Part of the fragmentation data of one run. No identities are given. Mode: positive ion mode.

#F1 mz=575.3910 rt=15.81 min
224.9697  0.51
251.0918  0.51
356.3274  0.51
372.8862  0.46
490.8376  1.00
530.2204  0.46
545.3268  0.46
565.0610  0.54

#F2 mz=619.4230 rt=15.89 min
148.1120  0.50
174.0431  0.53
243.1341  0.83
276.0863  1.00
309.1306  0.67
316.9670  0.81
369.3730  0.56
390.0669  0.53
409.1646  0.50
435.2253  0.56

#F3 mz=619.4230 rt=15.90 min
109.1028  1.00
198.9900  0.74
259.0876  0.70
575.1801  0.85

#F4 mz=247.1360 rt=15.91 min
66.0293  0.02
83.0639  0.06
107.0612  0.02
124.0866  1.00
124.0943  0.42
125.0905  0.02
141.0054  0.02
148.0802  0.10
148.0884  0.14
149.0956  0.02
165.1035  0.02
165.1126  0.02
207.0342  0.04
207.0436  0.03

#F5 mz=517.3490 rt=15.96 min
162.8712  0.50
220.1412  1.00
322.9752  0.50
358.2617  0.50
470.3264  0.50

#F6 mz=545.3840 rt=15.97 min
247.0952  0.91
328.1398  1.00
382.2112  0.91
427.6544  0.83
537.4592  0.87

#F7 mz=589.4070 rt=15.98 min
142.9749  0.14
266.9809  0.15
451.3576  0.39
506.1439  0.27
515.2735  0.11
589.4120  1.00

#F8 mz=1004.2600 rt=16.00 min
359.0685  0.13
541.0099  0.04
691.0161  0.04
815.5897  0.05
880.8483  0.04
985.1370  0.04
1004.2487  1.00

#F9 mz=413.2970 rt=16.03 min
163.0688  0.46
182.0990  1.00
315.1637  0.43
343.1733  0.48
372.1624  0.43
395.1819  0.39
398.4194  0.46

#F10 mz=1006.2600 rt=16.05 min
423.0284  0.02
509.2213  0.02
627.7341  0.05
712.8417  0.04
722.9655  0.03
871.8675  0.03
929.8849  0.06
944.3041  0.02
961.0060  0.03
987.2942  0.02
1006.2538  1.00

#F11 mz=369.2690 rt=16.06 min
62.9806  0.87
131.0939  0.95
133.1062  0.97
137.0540  0.53
150.0591  0.62
150.0663  0.68
164.1243  0.71
165.0868  0.50
165.0981  1.00
207.0972  0.50
214.2157  0.63
266.1486  0.47
335.2311  0.53
369.2642  0.58

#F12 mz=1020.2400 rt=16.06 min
654.9968  0.79
666.6625  0.87
929.1680  0.92
936.8879  0.47
976.7693  0.53
986.7291  1.00

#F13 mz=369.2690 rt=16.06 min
95.0112  0.30
107.0515  0.27
149.0961  0.20
169.0855  0.21
173.0967  0.32
179.0715  0.18
191.1517  1.00
243.0036  0.20
249.1396  0.18
251.0918  0.18
282.1830  0.23
324.1191  0.24
327.9650  0.20

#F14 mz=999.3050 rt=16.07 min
281.0537  0.31
282.0609  0.24
355.0778  0.51
357.0719  0.29
371.1027  1.00
372.0934  0.29
372.1158  0.31
373.1056  0.32
373.1252  0.29
429.0807  0.31
429.1036  0.18
445.1206  0.59
447.1205  0.23
999.3102  0.18

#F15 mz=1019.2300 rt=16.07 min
259.0175  1.00
381.1839  0.32
899.9712  0.69
972.8356  0.31
977.9692  0.34

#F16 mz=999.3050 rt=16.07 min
223.0574  0.14
281.0505  0.37
355.0679  0.54
371.0950  0.35
371.1120  0.38
372.1012  0.86
373.1002  0.21
429.0841  0.41
429.1039  0.19
430.0981  0.30
445.1233  1.00
446.1350  0.18
503.1149  0.16
504.1121  0.15

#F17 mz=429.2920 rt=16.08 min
64.9778  0.57
96.9226  0.54
107.9668  1.00
175.0348  0.76
207.0914  0.57
215.0558  0.54
218.0886  0.89
241.0706  0.54
261.1359  0.65
286.9900  0.51
337.0963  0.54
341.1090  0.70

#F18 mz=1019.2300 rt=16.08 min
282.9072  0.06
371.2334  0.07
394.0492  0.07
485.4616  0.11
768.9987  0.06
774.5325  0.06
819.6769  0.06
890.7740  0.08
972.9832  0.07
1019.2430  1.00

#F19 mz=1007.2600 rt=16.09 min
615.8915  0.03
655.1753  0.03
706.6929  0.02
965.7161  0.02
1007.2504  1.00

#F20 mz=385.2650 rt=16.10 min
123.0355  0.54
133.0868  0.74
189.0162  0.86
201.0090  0.74
259.0969  0.71
295.1102  1.00
307.1495  0.63
327.9904  0.51
338.9720  0.51

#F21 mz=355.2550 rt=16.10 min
130.0040  0.45
190.1242  0.93
202.0591  0.45
203.0633  0.63
230.1663  0.83
273.1475  0.70
296.1148  0.48
297.2442  1.00
338.3406  0.53

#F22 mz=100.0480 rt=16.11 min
69.0329  1.00
69.0387  0.57
70.0636  0.34
71.0504  0.23
72.0811  0.22
82.0659  0.52
100.0479  0.28

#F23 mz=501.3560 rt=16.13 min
95.0926  0.49
103.0082  0.19
211.9720  0.18
249.1193  0.19
295.1837  1.00
474.3224  0.17

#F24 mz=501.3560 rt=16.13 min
89.0616  1.00
277.1696  0.83
295.1473  0.83
334.1838  0.83

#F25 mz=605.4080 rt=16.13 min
232.9630  0.33
319.3307  0.25
361.2420  0.41
369.2285  0.27
398.3374  0.26
404.1404  0.41
475.2675  0.33
551.3328  0.31
558.0506  0.89
605.3992  1.00

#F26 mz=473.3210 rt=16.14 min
87.0381  0.38
123.9431  0.65
152.0683  0.54
159.0366  0.46
226.9789  0.63
246.1450  0.48
265.1438  0.35
292.9889  0.38
345.1677  0.35
369.1255  1.00
377.2198  0.37
413.3334  0.48
446.2534  0.38
471.0293  0.83

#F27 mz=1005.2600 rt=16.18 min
226.9396  0.50
357.0742  0.66
455.1596  0.53
549.4147  0.47
556.2484  0.53
588.2903  0.66
616.4941  0.47
724.3392  0.47
867.0441  0.47
946.6575  1.00

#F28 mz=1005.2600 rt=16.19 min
316.9683  0.08
432.0767  0.11
447.1297  0.08
466.1205  0.08
477.3120  0.09
633.1083  0.12
815.6600  0.08
922.9254  0.12
1005.2650  1.00

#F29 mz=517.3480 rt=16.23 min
107.9607  0.56
186.7870  0.49
281.0582  1.00
311.1352  0.47
331.1615  0.51
390.4810  0.51
463.2935  0.63

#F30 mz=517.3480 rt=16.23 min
55.0562  0.32
151.0413  0.11
200.9680  0.13
341.2126  0.12
365.0603  0.14
436.9751  0.11
449.9761  0.44
517.3484  1.00

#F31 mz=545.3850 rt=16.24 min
259.1255  1.00
460.2904  0.90

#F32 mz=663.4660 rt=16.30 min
214.0994  0.32
348.0018  0.36
359.9185  0.66
453.3429  0.45
453.9364  0.34
481.1475  0.36
522.4204  1.00
546.3717  0.36
551.3287  0.43
607.3911  0.32
608.4051  0.37
622.4695  0.32

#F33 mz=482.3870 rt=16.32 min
89.0578  0.06
113.0905  0.06
133.0890  0.31
168.9918  0.11
195.1201  0.12
231.1078  0.07
283.1765  0.14
312.8657  0.07
315.1552  0.07
363.0540  0.09
441.2820  0.17
441.3009  1.00
442.2910  0.06
442.3071  0.22

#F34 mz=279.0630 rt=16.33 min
171.0379  0.02
201.0466  1.00
202.0478  0.09
202.0601  0.03

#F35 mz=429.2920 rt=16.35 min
123.9438  0.42
139.0710  0.42
174.9391  0.77
223.1232  0.35
255.2240  0.32
277.1380  0.40
279.1626  0.33
321.1253  0.35
325.9877  0.47
339.1231  0.46
345.1737  0.42
383.1071  1.00
389.1210  0.42
429.2887  0.98

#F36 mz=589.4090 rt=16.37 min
164.9488  0.37
233.1126  0.24
248.2520  0.31
274.1262  0.25
377.0202  0.30
551.3273  0.25
561.3971  0.28
578.1937  0.30
589.4017  1.00

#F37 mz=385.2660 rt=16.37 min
89.0610  0.58
197.0247  1.00
217.1049  0.72
217.1136  0.67
229.1240  0.64
234.9520  0.58
301.1014  0.61
339.1844  0.58
379.9893  0.58
385.2654  0.53

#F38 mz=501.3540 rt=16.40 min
135.0926  0.50
165.0427  0.83
295.1753  1.00
310.1789  0.55
319.1286  0.43
333.2677  0.83
491.9365  0.60

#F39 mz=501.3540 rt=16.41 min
89.0623  0.60
135.0768  0.60
158.9576  0.51
379.7997  1.00
416.0860  0.57
474.2723  0.51

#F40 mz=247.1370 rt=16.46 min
106.0823  0.02
107.0610  0.02
124.0864  1.00
125.0902  0.10
135.1045  0.02
138.0655  0.02
148.0039  0.02
148.0874  0.23
148.1001  0.04
149.0944  0.07
165.1206  0.02
201.0444  0.04
205.1389  0.02

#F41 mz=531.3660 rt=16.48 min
90.9782  0.87
171.0618  0.68
175.9546  0.97
193.0535  0.65
226.9576  0.73
243.9379  0.71
243.9583  0.81
252.8951  0.65
296.1565  0.65
311.0072  0.61
345.8405  0.71
349.1874  1.00
486.3735  0.65
529.7618  0.74

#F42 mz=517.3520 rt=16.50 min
90.9817  1.00
156.9538  0.71
158.9715  0.44
189.0646  0.95
201.1325  0.44
203.0724  0.39
231.0974  0.66
284.9834  0.42
301.1667  0.42
376.2087  0.46
433.2536  0.32

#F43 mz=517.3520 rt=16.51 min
154.9742  0.08
158.9612  0.19
226.9582  0.12
255.9447  0.10
256.9571  0.08
417.4002  0.08
483.1924  0.08
517.3589  1.00

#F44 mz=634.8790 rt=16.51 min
158.9619  0.06
158.9702  0.15
158.9805  0.08
210.9717  0.06
226.9546  1.00
227.9606  0.03
311.9153  0.04
313.0710  0.04
326.9749  0.03
353.0408  0.04
362.9313  0.15
385.1826  0.03
430.9198  0.04
506.2066  0.04

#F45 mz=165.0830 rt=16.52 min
104.0570  0.08
107.0560  0.05
107.0667  0.11
118.8548  0.07
123.0793  0.17
124.0868  1.00
149.0815  0.05

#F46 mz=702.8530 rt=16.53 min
93.0725  0.04
226.9513  0.78
226.9643  0.14
286.9779  0.05
294.9176  0.08
294.9426  0.25
295.9396  0.04
311.1017  0.08
362.9282  1.00
362.9522  0.06
430.9131  0.37
438.8648  0.05
650.4454  0.08
663.4589  0.10

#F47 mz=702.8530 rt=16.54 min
158.9681  0.04
226.9556  1.00
243.9589  0.05
247.1794  0.05
273.0108  0.05
294.9406  0.13
362.9205  0.73
362.9367  0.38
363.9373  0.16
430.9135  0.67
431.9251  0.13
446.8810  0.04
573.4838  0.08
623.0159  0.04

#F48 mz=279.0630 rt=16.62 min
129.0692  0.01
134.9150  0.01
153.9203  0.01
154.0775  0.02
173.0460  0.01
173.0561  0.02
201.0484  1.00
202.0482  0.07
202.9126  0.01
220.9183  0.03
220.9268  0.01

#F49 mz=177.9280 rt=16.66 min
77.0405  0.06
78.9503  0.12
92.9631  0.11
92.9677  0.07
93.9750  0.11
93.9839  0.07
96.9377  0.05
96.9624  1.00
131.0890  0.06
150.1067  0.06
163.1021  0.06

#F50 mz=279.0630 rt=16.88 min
128.0710  0.01
171.0389  0.01
173.0541  0.03
201.0468  1.00
202.0510  0.10

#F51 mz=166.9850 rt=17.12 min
78.0391  0.05
79.0539  0.05
84.9361  0.05
84.9435  0.13
84.9568  0.41
84.9623  1.00
85.9573  0.04
88.0144  0.05
98.9551  0.05
107.9562  0.04
150.0866  0.05

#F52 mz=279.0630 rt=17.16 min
134.9167  0.01
151.9206  0.01
160.8949  0.01
161.9296  0.01
171.0379  0.02
173.0444  0.02
173.0541  0.03
183.0412  0.02
201.0473  1.00
202.0501  0.09
202.0627  0.02
202.8719  0.01

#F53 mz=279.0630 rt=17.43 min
133.9262  0.04
173.0512  0.04
173.0613  0.02
179.0412  0.01
183.0422  0.02
201.0475  1.00
201.1332  0.01
202.0500  0.12

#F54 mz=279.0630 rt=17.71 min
173.0535  0.03
199.0372  0.01
201.0467  1.00
202.0500  0.06
202.0594  0.03

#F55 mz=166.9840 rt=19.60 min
84.9562  0.50
84.9613  1.00
84.9669  0.33
103.0963  0.04
104.0578  0.03
115.0026  0.04

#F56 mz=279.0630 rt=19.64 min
95.0087  0.01
173.0527  0.02
201.0467  1.00
202.0438  0.03
202.0540  0.04
202.0614  0.01

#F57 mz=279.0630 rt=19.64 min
173.0569  0.04
201.0476  1.00
202.0547  0.11

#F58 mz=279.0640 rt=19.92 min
171.0387  0.03
173.0556  0.03
174.0492  0.01
174.0605  0.01
201.0451  1.00
201.0575  0.14
202.0382  0.02
202.0496  0.11

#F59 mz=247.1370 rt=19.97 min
83.0170  0.06
124.0875  1.00
125.0929  0.05
132.9946  0.06
134.9763  0.07
144.9202  0.09
147.8939  0.05
148.0845  0.14
154.8819  0.05
160.9356  0.06
163.0001  0.06
163.0058  0.13
178.9124  0.05
218.0825  0.05

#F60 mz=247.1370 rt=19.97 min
106.9250  0.05
107.0645  0.12
124.0872  1.00
124.0946  0.23
125.0880  0.11
142.9342  0.11
144.9223  0.04
147.9108  0.05
148.0869  0.09
149.0916  0.10
152.9124  0.04
160.9260  0.10
165.1210  0.04
192.0957  0.05

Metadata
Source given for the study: cover crops
Preparation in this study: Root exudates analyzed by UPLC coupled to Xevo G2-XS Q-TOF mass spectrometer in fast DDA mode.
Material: root exudate
Study: CoverCrop RootExudates LCMS/MS DDA
Repository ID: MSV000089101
